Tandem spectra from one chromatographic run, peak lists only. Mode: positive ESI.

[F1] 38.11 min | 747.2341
Peak m/z	relative abundance
183.977	100
185.138	11
390.355	8
463.282	11
606.634	8
649.640	14
687.638	10
702.892	8
716.410	9
729.578	26

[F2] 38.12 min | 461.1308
Peak m/z	relative abundance
162.977	6
237.064	98
238.057	43
239.033	100
357.055	5

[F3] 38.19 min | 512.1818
Peak m/z	relative abundance
237.005	6
238.013	5
239.026	16
239.985	5
241.004	5
462.312	9
463.107	100

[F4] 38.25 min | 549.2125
Peak m/z	relative abundance
477.501	28
489.409	24
490.892	20
491.743	20
506.123	17
513.535	24
530.442	43
531.542	100
540.363	17
541.155	37

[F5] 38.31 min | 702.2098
Peak m/z	relative abundance
149.045	9
223.063	34
266.998	16
281.051	29
285.009	11
299.058	14
341.018	46
355.069	100
359.028	24
429.088	16

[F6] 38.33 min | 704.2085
Peak m/z	relative abundance
223.106	21
371.102	31
373.141	44
429.170	28
430.146	23
431.094	67
445.173	44
446.159	32
447.154	96
669.100	100

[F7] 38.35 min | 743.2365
Peak m/z	relative abundance
285.226	8
339.274	8
405.205	66
431.242	41
433.334	26
459.306	100
683.632	13
684.691	11
685.520	10
725.719	24

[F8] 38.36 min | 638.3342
Peak m/z	relative abundance
311.295	4
337.024	4
393.087	8
394.090	10
525.178	10
526.182	34
581.241	13
582.245	100

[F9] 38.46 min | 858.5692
Peak m/z	relative abundance
516.579	28
659.736	81
673.731	83
771.539	100
773.236	24
800.569	29
828.919	25
840.370	69
841.110	30
841.712	35

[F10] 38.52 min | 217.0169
Peak m/z	relative abundance
111.129	7
115.046	6
129.861	4
155.042	58
157.014	100
173.016	81
175.105	12
176.030	10
198.059	6
199.102	73

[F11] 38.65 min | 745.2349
Peak m/z	relative abundance
184.029	100
405.286	25
432.256	20
433.276	22
460.318	32
461.273	19
604.634	15
703.277	13
716.305	19
727.674	44

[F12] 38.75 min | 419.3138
Peak m/z	relative abundance
71.043	11
85.070	25
113.109	4
127.036	78
141.071	7
148.943	11
261.111	7
275.091	100
289.091	8
293.162	46

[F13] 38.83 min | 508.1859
Peak m/z	relative abundance
236.991	33
314.308	40
459.087	100
490.506	3
491.487	3

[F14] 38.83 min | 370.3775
Peak m/z	relative abundance
116.968	11
128.953	3
159.015	4
195.036	100
268.950	6
300.326	6
310.996	8
329.007	8
352.357	45
353.043	5

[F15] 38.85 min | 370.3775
Peak m/z	relative abundance
194.932	6
300.329	7
311.032	3
329.001	19
342.404	4
352.373	100
353.263	11
355.156	7

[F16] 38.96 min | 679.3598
Peak m/z	relative abundance
183.998	46
555.621	28
594.199	29
619.281	67
621.526	39
623.219	22
641.422	36
649.280	27
661.664	100
662.650	72

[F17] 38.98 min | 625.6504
Peak m/z	relative abundance
312.326	50
313.329	100
314.332	49

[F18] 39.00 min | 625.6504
Peak m/z	relative abundance
312.302	53
313.279	100
314.268	52

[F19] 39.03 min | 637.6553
Peak m/z	relative abundance
393.086	7
525.179	24
581.242	100

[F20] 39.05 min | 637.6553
Peak m/z	relative abundance
312.348	11
326.331	52
525.205	4
581.268	100
582.281	19

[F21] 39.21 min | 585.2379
Peak m/z	relative abundance
211.104	32
339.973	25
567.378	24
568.203	100

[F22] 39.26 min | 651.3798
Peak m/z	relative abundance
184.073	5
483.193	6
539.255	95
595.317	100
651.379	43

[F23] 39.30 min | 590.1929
Peak m/z	relative abundance
103.004	5
104.107	10
111.929	5
118.084	4
133.085	12
291.233	7
560.667	6
580.999	8
590.194	100

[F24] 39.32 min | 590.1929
Peak m/z	relative abundance
502.493	7
504.904	9
529.753	8
531.604	6
545.542	7
547.107	10
555.519	6
571.560	27
572.542	70
573.505	100

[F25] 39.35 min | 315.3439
Peak m/z	relative abundance
111.140	28
117.096	47
187.149	77
195.148	24
203.083	30
227.079	32
255.251	100
259.320	22
272.156	27
273.240	34

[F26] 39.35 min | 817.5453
Peak m/z	relative abundance
120.966	26
184.073	15
313.273	49
381.239	12
385.273	32
407.255	51
433.231	54
459.246	20
479.215	29
505.231	100

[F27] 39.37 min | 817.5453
Peak m/z	relative abundance
407.302	10
433.232	29
459.256	13
479.218	20
505.254	100
632.502	10
688.418	21
744.628	6
799.606	14
800.687	6

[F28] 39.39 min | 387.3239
Peak m/z	relative abundance
173.033	10
201.071	100
219.091	10
331.203	6
369.315	10

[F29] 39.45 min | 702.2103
Peak m/z	relative abundance
297.100	24
355.118	41
364.192	24
371.127	60
429.085	61
445.102	100
643.551	26
667.264	70
684.557	41
685.564	30

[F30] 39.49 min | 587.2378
Peak m/z	relative abundance
211.083	14
212.269	6
342.036	15
447.392	6
475.538	4
502.245	4
527.402	7
529.693	3
568.674	9
570.024	100

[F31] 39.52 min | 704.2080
Peak m/z	relative abundance
183.982	100
373.104	20
431.015	33
446.255	20
447.185	42
619.548	15
660.523	15
669.264	45
685.630	33
686.652	55

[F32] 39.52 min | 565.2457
Peak m/z	relative abundance
104.107	59
117.010	51
184.073	26
215.143	31
223.051	100
271.205	40
279.114	61
453.121	58
509.183	68
565.247	86

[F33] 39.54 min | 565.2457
Peak m/z	relative abundance
271.287	7
335.242	14
371.103	9
452.951	5
505.492	4
507.473	5
509.215	100
546.539	5
547.489	28
548.429	18

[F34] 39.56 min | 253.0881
Peak m/z	relative abundance
59.071	20
151.078	7
169.022	10
193.067	35
195.007	49
196.205	21
211.091	51
217.164	12
235.225	100
236.218	12

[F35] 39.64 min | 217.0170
Peak m/z	relative abundance
115.073	11
155.066	47
157.044	100
158.056	11
161.139	6
173.039	81
175.097	12
176.063	24
189.203	7
199.052	74

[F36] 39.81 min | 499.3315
Peak m/z	relative abundance
331.146	12
387.208	56
443.270	100

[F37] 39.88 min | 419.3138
Peak m/z	relative abundance
71.025	7
85.055	21
127.024	59
148.917	19
275.049	100
293.114	39

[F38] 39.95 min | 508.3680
Peak m/z	relative abundance
109.101	3
237.079	66
296.331	4
314.341	100

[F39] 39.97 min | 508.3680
Peak m/z	relative abundance
237.014	11
314.295	100
453.083	8
459.126	29
490.456	12
491.449	5

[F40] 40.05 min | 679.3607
Peak m/z	relative abundance
184.041	32
580.381	13
594.511	19
595.131	18
619.490	29
620.877	16
621.545	33
623.414	16
661.624	100
662.558	78

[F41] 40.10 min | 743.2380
Peak m/z	relative abundance
120.966	59
184.073	51
195.002	13
285.242	100
311.257	19
313.273	23
339.289	88
405.201	20
459.248	12
685.231	21

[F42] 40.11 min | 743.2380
Peak m/z	relative abundance
184.017	5
405.191	79
431.304	34
433.286	29
459.265	100
683.624	11
684.608	5
685.370	14
724.724	5
725.619	17

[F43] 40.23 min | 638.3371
Peak m/z	relative abundance
128.953	6
147.117	5
337.023	12
338.027	6
393.085	18
394.090	13
525.179	11
526.183	45
581.243	11
582.245	100

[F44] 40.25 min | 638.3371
Peak m/z	relative abundance
526.285	3
552.961	4
580.264	3
581.270	16
582.264	100
620.410	13
621.454	7
629.915	4

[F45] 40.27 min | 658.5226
Peak m/z	relative abundance
137.966	5
363.275	4
475.433	63
476.466	3
546.438	100
630.603	10
641.520	4

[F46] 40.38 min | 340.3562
Peak m/z	relative abundance
248.243	9
250.289	7
266.232	26
268.324	32
284.320	100
286.357	53
296.280	22
322.257	28
323.345	14
324.901	8

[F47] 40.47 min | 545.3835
Peak m/z	relative abundance
457.439	16
471.454	17
485.439	31
487.240	47
489.460	21
502.369	18
509.436	16
526.588	13
527.450	100
528.408	27

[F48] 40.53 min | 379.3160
Peak m/z	relative abundance
139.105	4
179.204	6
235.288	6
239.196	5
295.337	5
319.365	6
323.322	8
337.313	6
343.333	13
361.335	100

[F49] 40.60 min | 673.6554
Peak m/z	relative abundance
104.107	7
128.954	6
184.073	49
347.903	4
348.323	100
512.005	4
529.364	12
556.383	5
583.270	4
634.624	4

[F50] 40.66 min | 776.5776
Peak m/z	relative abundance
183.947	100
577.623	7
591.542	17
614.474	3
758.607	60

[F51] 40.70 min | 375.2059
Peak m/z	relative abundance
319.112	100
320.181	9
357.270	12

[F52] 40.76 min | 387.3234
Peak m/z	relative abundance
173.087	11
201.043	100
201.958	4
217.136	4
219.052	9
243.131	8
369.333	10

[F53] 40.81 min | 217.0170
Peak m/z	relative abundance
110.976	6
155.076	38
157.045	100
157.980	7
173.051	72
173.859	4
175.216	15
176.043	22
189.173	6
199.055	75

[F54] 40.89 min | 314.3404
Peak m/z	relative abundance
296.306	80
297.349	2
314.343	100

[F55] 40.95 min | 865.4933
Peak m/z	relative abundance
463.235	43
464.235	9
481.335	3
509.234	100
510.221	22
527.232	4
847.554	5

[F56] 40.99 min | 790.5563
Peak m/z	relative abundance
435.243	12
463.206	7
605.571	100
649.488	4

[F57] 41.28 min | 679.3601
Peak m/z	relative abundance
295.203	16
506.310	20
594.186	21
595.240	20
619.419	35
621.692	17
643.554	22
657.150	12
661.689	100
662.512	92

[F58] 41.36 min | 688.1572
Peak m/z	relative abundance
149.045	6
184.073	100
223.063	9
355.070	14
400.984	28
415.036	12
418.994	7
489.053	11
630.525	39
631.531	10

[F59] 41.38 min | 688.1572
Peak m/z	relative abundance
184.083	11
371.118	5
505.174	23
628.631	7
630.616	24
645.605	5
653.153	100
669.728	5
670.662	9
671.561	6

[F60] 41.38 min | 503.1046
Peak m/z	relative abundance
147.065	27
149.045	51
281.051	50
299.061	24
307.109	33
326.965	24
344.976	26
363.171	59
391.202	100
447.265	23

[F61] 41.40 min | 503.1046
Peak m/z	relative abundance
221.007	6
281.035	36
299.006	5
341.050	6
391.195	9
415.046	19
446.447	3
447.290	100
485.501	5

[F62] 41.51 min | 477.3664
Peak m/z	relative abundance
415.386	7
417.357	29
418.409	8
419.438	16
421.396	10
431.525	7
435.443	7
445.278	10
459.455	100
460.317	53

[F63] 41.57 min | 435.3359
Peak m/z	relative abundance
85.038	35
127.017	35
128.009	30
141.086	40
276.062	39
277.128	33
291.190	30
295.186	29
377.362	40
417.341	100

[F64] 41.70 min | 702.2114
Peak m/z	relative abundance
184.042	100
364.380	18
429.161	20
445.185	24
503.368	12
622.293	17
642.504	13
667.204	20
684.847	37
685.714	16

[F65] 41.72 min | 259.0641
Peak m/z	relative abundance
128.933	15
161.122	11
175.132	15
183.172	12
185.123	19
199.094	38
217.005	26
229.167	10
241.189	100
242.128	31

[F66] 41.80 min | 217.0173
Peak m/z	relative abundance
111.092	8
114.061	9
128.932	7
146.994	9
155.032	51
157.013	100
173.053	66
175.027	18
175.992	29
199.154	44

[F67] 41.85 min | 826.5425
Peak m/z	relative abundance
120.966	4
184.073	100
222.014	22
276.986	4
451.248	3
454.300	3
465.008	3
605.551	10
620.746	3
627.530	13

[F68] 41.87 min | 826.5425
Peak m/z	relative abundance
183.982	13
222.034	8
627.580	100
641.658	11
725.619	18
728.619	4
741.778	8
767.597	11
808.719	26
809.761	8

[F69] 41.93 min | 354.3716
Peak m/z	relative abundance
103.010	100
175.045	75
267.065	14
284.290	24
285.148	6
295.323	8
318.391	4
319.385	4
336.346	29
337.278	33

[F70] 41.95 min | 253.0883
Peak m/z	relative abundance
193.033	36
195.115	48
196.210	14
197.217	5
207.146	10
210.985	55
217.249	12
225.209	5
235.155	100
236.196	9

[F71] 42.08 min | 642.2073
Peak m/z	relative abundance
223.065	11
237.080	52
249.277	6
266.998	16
281.050	22
285.010	13
341.018	12
355.069	100
359.030	7
572.684	6

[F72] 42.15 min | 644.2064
Peak m/z	relative abundance
93.984	17
98.888	18
185.016	19
223.063	21
237.079	34
240.806	17
343.014	31
355.067	51
356.067	30
357.066	100

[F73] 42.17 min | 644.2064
Peak m/z	relative abundance
223.017	10
355.077	16
356.095	10
357.102	31
371.118	20
372.153	12
373.125	34
447.174	19
595.081	100
609.210	17

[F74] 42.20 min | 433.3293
Peak m/z	relative abundance
99.036	21
127.079	72
141.050	78
148.923	11
275.062	81
289.086	100
293.162	26
307.163	32
415.449	4

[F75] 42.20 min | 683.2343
Peak m/z	relative abundance
252.268	10
264.268	100
265.272	22
282.279	9
594.937	4

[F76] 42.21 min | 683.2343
Peak m/z	relative abundance
264.255	88
265.262	20
502.558	100
503.574	49
504.573	13
505.677	8
520.578	37
521.577	19
665.536	7
666.340	6

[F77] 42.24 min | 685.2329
Peak m/z	relative abundance
264.247	38
265.253	44
430.130	47
503.702	28
504.553	73
625.537	30
627.616	32
666.756	34
667.571	100
668.661	54

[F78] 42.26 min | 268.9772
Peak m/z	relative abundance
137.124	9
153.120	5
163.118	5
186.965	19
209.140	4
211.207	6
233.263	27
234.202	9
251.171	100
252.291	21

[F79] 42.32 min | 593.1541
Peak m/z	relative abundance
104.107	100
105.110	6
184.073	21

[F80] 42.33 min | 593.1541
Peak m/z	relative abundance
355.038	100
371.101	13
531.420	15
532.440	10
533.521	11
557.643	6
574.579	19
575.604	37
576.463	10
585.034	9

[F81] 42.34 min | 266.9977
Peak m/z	relative abundance
109.101	1
121.101	1
123.080	1
169.085	3
223.978	10
224.979	33
248.245	1
249.182	1
250.969	2
267.000	100

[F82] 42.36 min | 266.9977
Peak m/z	relative abundance
137.086	12
155.047	9
169.083	22
179.127	9
203.161	10
207.249	20
211.169	9
221.154	9
248.151	53
249.161	100

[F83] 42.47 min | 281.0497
Peak m/z	relative abundance
137.171	3
165.210	6
184.154	3
221.159	4
245.212	43
246.182	16
262.231	4
263.202	100
264.224	51

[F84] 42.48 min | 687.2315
Peak m/z	relative abundance
183.950	100
589.609	5
627.434	10
628.343	5
629.521	15
631.465	6
651.663	7
668.595	7
669.611	29
670.661	20

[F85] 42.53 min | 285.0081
Peak m/z	relative abundance
197.188	5
211.232	4
225.143	8
227.240	4
243.274	5
249.285	36
250.266	4
267.259	90
268.336	10
268.967	100

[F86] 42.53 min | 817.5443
Peak m/z	relative abundance
184.073	74
195.002	11
313.272	18
385.272	8
433.231	100
461.203	33
463.219	36
479.214	45
481.230	37
505.229	11

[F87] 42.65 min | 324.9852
Peak m/z	relative abundance
123.106	6
177.223	7
211.150	6
265.062	22
267.212	9
279.344	9
283.190	8
289.295	18
306.244	33
307.259	100

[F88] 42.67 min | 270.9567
Peak m/z	relative abundance
128.953	100

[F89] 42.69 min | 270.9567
Peak m/z	relative abundance
137.064	15
143.114	13
159.136	19
197.185	27
211.172	21
228.289	20
229.223	19
235.082	27
253.120	100
254.073	23

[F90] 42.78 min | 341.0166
Peak m/z	relative abundance
94.992	7
121.098	6
248.161	11
266.216	17
267.240	12
281.141	11
285.214	9
323.333	20
324.970	100
325.948	25

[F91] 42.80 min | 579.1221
Peak m/z	relative abundance
221.063	72
222.110	33
280.993	31
355.137	52
356.106	38
357.059	100
417.145	57
491.231	33
560.524	37
561.487	84

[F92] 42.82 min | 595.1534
Peak m/z	relative abundance
355.224	45
356.145	17
357.102	68
373.189	21
533.524	13
534.339	13
537.463	29
576.578	22
577.543	100
578.409	22

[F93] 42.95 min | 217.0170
Peak m/z	relative abundance
111.112	9
147.140	9
155.084	58
157.073	100
161.091	13
173.045	64
175.147	12
175.970	19
189.102	14
199.097	60

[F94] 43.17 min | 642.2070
Peak m/z	relative abundance
207.032	4
222.957	19
355.028	68
371.091	77
429.079	5
445.091	44
577.142	9
592.481	17
593.137	100
607.142	21

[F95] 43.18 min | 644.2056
Peak m/z	relative abundance
222.981	10
355.130	14
357.022	21
371.138	14
372.124	11
373.081	28
447.212	23
595.071	100
609.225	15
626.617	12

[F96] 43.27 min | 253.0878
Peak m/z	relative abundance
138.133	7
192.917	42
194.906	80
196.146	19
197.044	6
207.224	6
210.967	68
217.214	11
235.125	100
236.191	17

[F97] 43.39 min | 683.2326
Peak m/z	relative abundance
489.190	20
571.757	18
595.313	37
598.202	19
623.424	57
624.605	32
625.593	29
627.237	26
665.720	100
666.571	33

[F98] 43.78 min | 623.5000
Peak m/z	relative abundance
171.003	14
201.072	12
213.015	13
239.122	25
313.224	100
367.238	27
511.289	15
567.331	81
605.567	13
623.492	60

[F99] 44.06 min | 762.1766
Peak m/z	relative abundance
183.939	17
184.940	4
577.589	5
711.045	41
725.540	4
727.042	100
743.706	3
744.580	13

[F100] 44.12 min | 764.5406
Peak m/z	relative abundance
184.011	100
623.607	20
683.404	3
713.196	19
729.088	62
746.558	5

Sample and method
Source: Homo sapiens
Acquired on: LTQ Orbitrap Velos
Study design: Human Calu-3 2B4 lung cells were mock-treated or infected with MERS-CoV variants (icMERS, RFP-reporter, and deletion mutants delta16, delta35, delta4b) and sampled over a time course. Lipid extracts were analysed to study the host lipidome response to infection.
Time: 12 hours
Treatment: MERS-CoV expressing RFP infection
Method: lipidomics, positive mode
Material: Calu-3 2B4 cells
Title: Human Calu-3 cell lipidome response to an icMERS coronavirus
